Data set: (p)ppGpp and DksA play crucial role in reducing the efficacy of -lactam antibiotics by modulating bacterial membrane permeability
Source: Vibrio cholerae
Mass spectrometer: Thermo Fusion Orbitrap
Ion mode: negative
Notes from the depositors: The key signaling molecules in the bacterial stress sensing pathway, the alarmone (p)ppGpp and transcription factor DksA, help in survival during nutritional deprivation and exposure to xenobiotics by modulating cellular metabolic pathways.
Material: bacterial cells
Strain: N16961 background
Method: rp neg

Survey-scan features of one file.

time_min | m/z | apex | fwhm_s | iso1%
11.92 | 173.926 | 1.8e4 | 23 | -
11.92 | 164.836 | 1.7e4 | 18 | -
11.92 | 502.860 | 1.3e4 | 18 | -
11.92 | 799.487 | 1.2e4 | 14 | -
11.92 | 954.426 | 1.2e4 | 18 | -
11.92 | 441.127 | 1.2e4 | 20 | -
11.92 | 167.932 | 1.2e4 | 23 | -
11.92 | 855.463 | 1.2e4 | 16 | -
11.92 | 513.311 | 1.0e4 | 14 | -
11.92 | 434.872 | 1.0e4 | 16 | -
11.92 | 365.141 | 9.6e3 | 25 | -
11.92 | 114.990 | 8.9e3 | 55 | -
11.92 | 126.881 | 8.1e3 | 25 | -
11.92 | 246.937 | 7.5e3 | 30 | -
11.92 | 917.433 | 7.3e3 | 14 | -
11.92 | 980.442 | 6.5e3 | 11 | -
11.92 | 455.143 | 6.3e3 | 14 | -
11.92 | 449.007 | 6.1e3 | 9 | -
11.92 | 396.146 | 5.9e3 | 13 | -
11.95 | 321.211 | 3.2e4 | 16 | -
11.95 | 873.491 | 1.6e4 | 16 | 55
11.95 | 129.936 | 1.2e4 | 30 | -
11.95 | 871.476 | 1.1e4 | 23 | -
11.95 | 279.867 | 9.0e3 | 14 | -
11.95 | 814.494 | 8.6e3 | 14 | -
11.95 | 900.506 | 8.4e3 | 11 | -
11.95 | 899.507 | 7.9e3 | 14 | -
11.95 | 235.858 | 6.9e3 | 20 | -
11.95 | 841.458 | 6.7e3 | 14 | -
11.95 | 243.890 | 5.8e3 | 18 | -
11.98 | 160.976 | 2.6e4 | 46 | -
11.98 | 138.869 | 2.4e4 | 14 | -
11.98 | 138.871 | 1.8e4 | 16 | -
11.98 | 389.892 | 1.8e4 | 23 | -
11.98 | 188.894 | 1.7e4 | 21 | -
11.98 | 199.849 | 1.3e4 | 14 | -
11.98 | 233.861 | 1.3e4 | 14 | -
11.98 | 545.229 | 1.2e4 | 29 | -
11.98 | 256.881 | 9.0e3 | 23 | -
11.98 | 227.967 | 8.1e3 | 32 | -
11.98 | 396.868 | 7.2e3 | 18 | -
11.98 | 278.908 | 7.1e3 | 14 | -
11.98 | 112.940 | 7.0e3 | 27 | -
11.98 | 296.882 | 6.9e3 | 13 | -
12.01 | 166.924 | 3.4e4 | 30 | -
12.01 | 154.933 | 3.4e4 | 37 | -
12.01 | 195.855 | 3.4e4 | 14 | -
12.01 | 200.920 | 2.7e4 | 29 | -
12.01 | 321.904 | 2.6e4 | 23 | -
12.01 | 130.983 | 2.4e4 | 76 | -
12.01 | 156.930 | 2.2e4 | 29 | -
12.01 | 182.859 | 2.1e4 | 18 | -
12.01 | 181.917 | 1.9e4 | 29 | -
12.01 | 294.885 | 1.7e4 | 21 | -
12.01 | 266.910 | 1.7e4 | 25 | -
12.01 | 182.861 | 1.6e4 | 16 | -
12.01 | 424.912 | 1.6e4 | 25 | -
12.01 | 184.858 | 1.6e4 | 18 | -
12.01 | 799.454 | 1.6e4 | 23 | -
12.01 | 457.879 | 1.5e4 | 25 | -
12.01 | 430.860 | 1.4e4 | 18 | -
12.01 | 110.943 | 1.3e4 | 32 | -
12.01 | 525.867 | 1.3e4 | 28 | -
12.01 | 140.868 | 1.2e4 | 16 | -
12.01 | 218.982 | 1.2e4 | 23 | -
12.01 | 199.851 | 1.1e4 | 9 | -
12.01 | 144.904 | 1.1e4 | 23 | -
12.01 | 571.245 | 1.0e4 | 25 | -
12.01 | 183.914 | 9.7e3 | 18 | -
12.01 | 330.878 | 9.1e3 | 18 | -
12.01 | 154.898 | 8.6e3 | 20 | -
12.01 | 201.848 | 8.5e3 | 20 | -
12.01 | 163.897 | 8.1e3 | 30 | -
12.01 | 119.907 | 8.0e3 | 28 | -
12.01 | 328.904 | 7.6e3 | 30 | -
12.01 | 244.948 | 6.7e3 | 32 | -
12.01 | 797.438 | 6.7e3 | 16 | -
12.01 | 322.887 | 6.3e3 | 25 | -
12.01 | 464.856 | 5.8e3 | 14 | -
12.01 | 320.849 | 5.8e3 | 7 | -
12.01 | 290.934 | 5.2e3 | 16 | -
12.01 | 224.999 | 5.1e3 | 35 | -
12.04 | 368.890 | 3.6e4 | 28 | -
12.04 | 576.864 | 3.1e4 | 28 | -
12.04 | 614.274 | 2.7e4 | 20 | 75
12.04 | 243.956 | 1.8e4 | 34 | -
12.04 | 570.847 | 1.7e4 | 14 | -
12.04 | 644.852 | 1.6e4 | 32 | -
12.04 | 158.928 | 1.5e4 | 36 | -
12.04 | 190.891 | 1.4e4 | 25 | -
12.04 | 148.950 | 1.4e4 | 48 | -
12.04 | 638.835 | 1.4e4 | 20 | -
12.04 | 328.881 | 1.3e4 | 27 | -
12.04 | 456.862 | 1.2e4 | 28 | -
12.04 | 216.937 | 1.2e4 | 30 | -
12.04 | 627.281 | 1.2e4 | 21 | 89
12.04 | 362.873 | 1.1e4 | 18 | -
12.04 | 338.894 | 1.1e4 | 14 | -
12.04 | 146.901 | 1.1e4 | 21 | -
12.04 | 324.869 | 9.7e3 | 21 | -
12.04 | 453.868 | 9.4e3 | 35 | -
12.04 | 284.925 | 9.1e3 | 30 | -
12.04 | 276.924 | 9.1e3 | 35 | -
12.04 | 358.861 | 8.0e3 | 23 | -
12.04 | 318.852 | 7.1e3 | 21 | -
12.04 | 260.916 | 7.0e3 | 34 | -
12.04 | 387.877 | 7.0e3 | 37 | -
12.04 | 150.947 | 6.7e3 | 35 | -
12.04 | 192.890 | 6.6e3 | 14 | -
12.04 | 201.889 | 6.6e3 | 18 | -
12.04 | 290.874 | 6.3e3 | 28 | -
12.04 | 260.902 | 5.9e3 | 18 | -
12.04 | 258.878 | 5.6e3 | 21 | -
12.04 | 554.869 | 5.5e3 | 16 | -
12.04 | 514.821 | 5.0e3 | 19 | -
12.04 | 441.902 | 4.7e3 | 18 | -
12.07 | 300.902 | 3.6e4 | 30 | -
12.07 | 208.936 | 2.6e4 | 25 | -
12.07 | 452.278 | 2.4e4 | 16 | -
12.07 | 202.918 | 1.8e4 | 29 | -
12.07 | 450.263 | 1.6e4 | 18 | -
12.07 | 334.898 | 1.5e4 | 25 | -
12.07 | 592.838 | 1.4e4 | 25 | -
12.07 | 498.848 | 1.4e4 | 23 | -
12.07 | 249.905 | 1.4e4 | 32 | -
12.07 | 305.927 | 1.2e4 | 25 | -
12.07 | 566.835 | 1.1e4 | 18 | -
12.07 | 320.887 | 1.1e4 | 37 | -
12.07 | 326.866 | 9.2e3 | 21 | -
12.07 | 560.886 | 8.9e3 | 27 | -
12.07 | 336.895 | 8.3e3 | 27 | -
12.07 | 664.483 | 8.0e3 | 11 | -
12.07 | 228.903 | 7.5e3 | 46 | -
12.07 | 270.906 | 7.3e3 | 34 | -
12.07 | 406.881 | 6.5e3 | 32 | -
12.07 | 373.914 | 6.3e3 | 27 | -
12.07 | 613.266 | 6.2e3 | 19 | -
12.07 | 474.869 | 6.1e3 | 16 | -
12.07 | 447.851 | 5.8e3 | 14 | -
12.07 | 609.828 | 5.8e3 | 25 | -
12.07 | 114.938 | 5.1e3 | 21 | -
12.10 | 402.885 | 1.8e4 | 28 | -
12.10 | 524.850 | 1.6e4 | 25 | -
12.10 | 504.865 | 1.5e4 | 32 | -
12.10 | 317.893 | 1.4e4 | 23 | -
12.10 | 176.960 | 1.4e4 | 43 | -
12.10 | 302.899 | 1.3e4 | 30 | -
12.10 | 492.899 | 1.3e4 | 30 | -
12.10 | 385.880 | 1.3e4 | 34 | -
12.10 | 404.882 | 1.0e4 | 21 | -
12.10 | 392.856 | 1.0e4 | 21 | -
12.10 | 634.823 | 9.4e3 | 27 | -
12.10 | 352.912 | 8.4e3 | 34 | -
12.10 | 198.932 | 7.6e3 | 34 | -
12.10 | 712.838 | 7.4e3 | 32 | -
12.10 | 394.853 | 7.1e3 | 25 | -
12.10 | 218.934 | 6.8e3 | 23 | -
12.10 | 319.890 | 6.2e3 | 12 | -
12.10 | 541.840 | 5.9e3 | 25 | -
12.10 | 159.982 | 5.9e3 | 48 | -
12.10 | 292.987 | 5.6e3 | 19 | -
12.13 | 104.954 | 3.5e4 | 44 | -
12.13 | 362.941 | 3.1e4 | 39 | 15
12.13 | 543.213 | 2.7e4 | 29 | 29
12.13 | 582.881 | 2.4e4 | 39 | -
12.13 | 462.880 | 2.2e4 | 32 | -
12.13 | 157.012 | 2.2e4 | 44 | -
12.13 | 463.896 | 2.2e4 | 35 | -
12.13 | 159.979 | 2.1e4 | 76 | -
12.13 | 234.912 | 1.5e4 | 36 | -
12.13 | 243.947 | 1.5e4 | 36 | -
12.13 | 114.990 | 1.3e4 | 35 | -
12.13 | 162.940 | 1.2e4 | 39 | -
12.13 | 593.854 | 1.2e4 | 25 | -
12.13 | 370.887 | 1.1e4 | 30 | -
12.13 | 479.870 | 1.0e4 | 34 | -
12.13 | 311.944 | 9.9e3 | 43 | -
12.13 | 412.899 | 9.5e3 | 27 | -
12.13 | 268.907 | 9.5e3 | 27 | -
12.13 | 660.825 | 9.4e3 | 23 | -
12.13 | 388.875 | 8.3e3 | 27 | -
12.13 | 311.935 | 7.8e3 | 37 | -
12.13 | 702.810 | 7.2e3 | 16 | -
12.13 | 286.970 | 7.1e3 | 21 | -
12.13 | 148.919 | 5.8e3 | 25 | -
12.13 | 527.872 | 5.6e3 | 73 | -
12.13 | 118.931 | 5.5e3 | 25 | -
12.13 | 419.875 | 5.5e3 | 23 | -
12.13 | 401.853 | 5.4e3 | 50 | -
12.16 | 215.922 | 3.5e4 | 27 | -
12.16 | 308.916 | 1.1e4 | 37 | -
12.16 | 92.928 | 1.0e4 | 39 | -
12.16 | 185.911 | 8.6e3 | 25 | -
12.16 | 387.115 | 7.4e3 | 59 | -
12.16 | 480.886 | 6.7e3 | 37 | -
12.16 | 447.919 | 5.4e3 | 27 | -
12.19 | 264.935 | 2.0e4 | 37 | -
12.19 | 436.877 | 2.0e4 | 32 | -
12.19 | 530.867 | 1.9e4 | 30 | -
12.19 | 192.929 | 1.8e4 | 89 | -
